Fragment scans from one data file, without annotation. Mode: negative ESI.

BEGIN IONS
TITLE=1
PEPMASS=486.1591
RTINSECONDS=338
62.0562 49
77.8949 62
164.0465 70
201.1102 57
221.1806 100
390.0171 58
419.1248 60
463.0150 60
END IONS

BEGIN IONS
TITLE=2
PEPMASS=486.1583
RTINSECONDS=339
52.8444 71
82.4044 94
100.5023 90
103.9912 91
110.5954 81
199.6705 95
210.1648 100
260.9859 88
END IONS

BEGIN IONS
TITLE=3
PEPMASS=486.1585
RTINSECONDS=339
56.0615 70
66.9873 75
143.9538 82
164.0468 83
304.2841 100
END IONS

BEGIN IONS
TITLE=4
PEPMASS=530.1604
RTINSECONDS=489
51.9297 47
131.8996 64
221.1626 100
252.2960 64
286.7835 69
301.0273 86
323.2677 59
327.1606 57
END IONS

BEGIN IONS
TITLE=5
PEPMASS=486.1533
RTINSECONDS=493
215.0741 2
305.0416 3
314.0334 2
315.0271 7
319.0634 2
320.0714 3
329.0422 2
331.0211 6
340.0474 2
341.0422 91
357.0376 62
358.0453 26
359.0530 100
486.1558 19
END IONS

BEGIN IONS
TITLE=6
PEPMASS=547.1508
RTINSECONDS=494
61.9870 100
141.1659 9
221.1722 10
316.6978 8
320.8120 9
398.3412 9
425.8611 8
END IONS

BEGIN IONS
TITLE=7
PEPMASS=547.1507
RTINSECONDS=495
61.9870 100
103.0759 7
221.1827 9
221.2497 6
225.1626 7
244.9363 7
274.3152 7
428.1484 8
END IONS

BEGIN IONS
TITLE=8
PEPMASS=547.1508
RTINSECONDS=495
61.9870 100
84.7832 8
95.3455 8
98.8497 7
148.7009 9
153.6537 8
221.1878 13
END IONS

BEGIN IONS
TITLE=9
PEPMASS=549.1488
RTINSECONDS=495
61.9868 100
89.1123 12
154.0986 13
216.8710 14
221.1796 20
END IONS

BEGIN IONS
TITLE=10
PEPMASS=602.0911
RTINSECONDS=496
99.9243 54
103.1368 5
116.9270 100
120.0000 6
215.1384 17
215.1636 33
314.8921 6
END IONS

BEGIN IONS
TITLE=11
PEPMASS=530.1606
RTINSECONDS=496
50.2253 58
56.6477 66
59.7449 63
63.2818 54
83.3533 70
95.8644 64
128.7766 61
130.6065 59
221.1759 100
372.8268 79
END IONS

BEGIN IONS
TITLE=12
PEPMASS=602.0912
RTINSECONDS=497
58.9954 3
71.0657 3
99.9242 12
116.9271 100
116.9662 3
123.1380 3
132.9956 4
221.1768 6
287.1806 3
500.8516 3
END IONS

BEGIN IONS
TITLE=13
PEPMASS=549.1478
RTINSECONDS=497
61.9871 30
215.0376 100
215.0650 25
272.1210 18
275.8605 15
464.3480 15
END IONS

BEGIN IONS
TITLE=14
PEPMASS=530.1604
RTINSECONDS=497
176.9009 97
221.1938 90
238.1527 82
323.6853 100
418.4501 87
END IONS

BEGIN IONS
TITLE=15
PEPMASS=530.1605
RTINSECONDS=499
51.1722 66
65.2910 78
139.5174 100
END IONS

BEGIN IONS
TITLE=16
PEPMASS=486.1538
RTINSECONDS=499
79.0216 75
108.0926 57
140.1052 73
159.0183 72
214.2502 70
221.1875 100
279.2285 64
END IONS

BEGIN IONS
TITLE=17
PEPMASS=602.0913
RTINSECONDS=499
116.9271 91
117.8869 11
215.1560 100
304.3011 11
447.8615 13
450.0626 12
503.4121 12
END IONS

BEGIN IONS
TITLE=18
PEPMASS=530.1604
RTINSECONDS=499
51.7309 12
79.1902 12
81.4120 13
95.7194 11
100.1673 12
120.1976 11
178.7273 12
215.4029 100
302.8550 14
304.2737 12
END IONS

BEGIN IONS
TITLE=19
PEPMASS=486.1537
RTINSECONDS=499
58.0021 13
95.0469 13
113.9948 13
151.0194 15
206.8231 13
341.0424 69
357.0384 60
359.0516 100
END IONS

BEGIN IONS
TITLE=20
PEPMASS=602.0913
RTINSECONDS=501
107.9478 14
116.9273 100
215.1463 86
215.1724 44
221.8548 14
END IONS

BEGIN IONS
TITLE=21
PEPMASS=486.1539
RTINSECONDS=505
61.9871 9
112.9842 11
129.9744 10
154.1923 6
182.9084 6
184.1522 6
215.1587 51
247.1017 6
281.3493 5
301.7208 7
304.2904 8
315.0308 6
341.0409 87
341.0752 5
357.0372 53
358.0471 23
359.0524 100
486.1489 10
END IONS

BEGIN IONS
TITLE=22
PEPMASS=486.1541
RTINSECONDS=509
54.0607 11
56.9518 9
68.1014 10
128.9493 10
221.1821 12
339.0220 12
341.0414 70
357.0376 44
358.0453 14
359.0522 100
365.2302 12
END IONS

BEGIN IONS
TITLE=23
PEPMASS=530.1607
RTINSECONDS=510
52.6415 78
85.8875 81
99.7239 88
174.6275 75
174.8558 72
221.1916 100
239.3927 72
END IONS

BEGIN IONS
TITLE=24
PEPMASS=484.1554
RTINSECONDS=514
192.8595 69
221.1778 100
284.2138 72
434.8458 72
END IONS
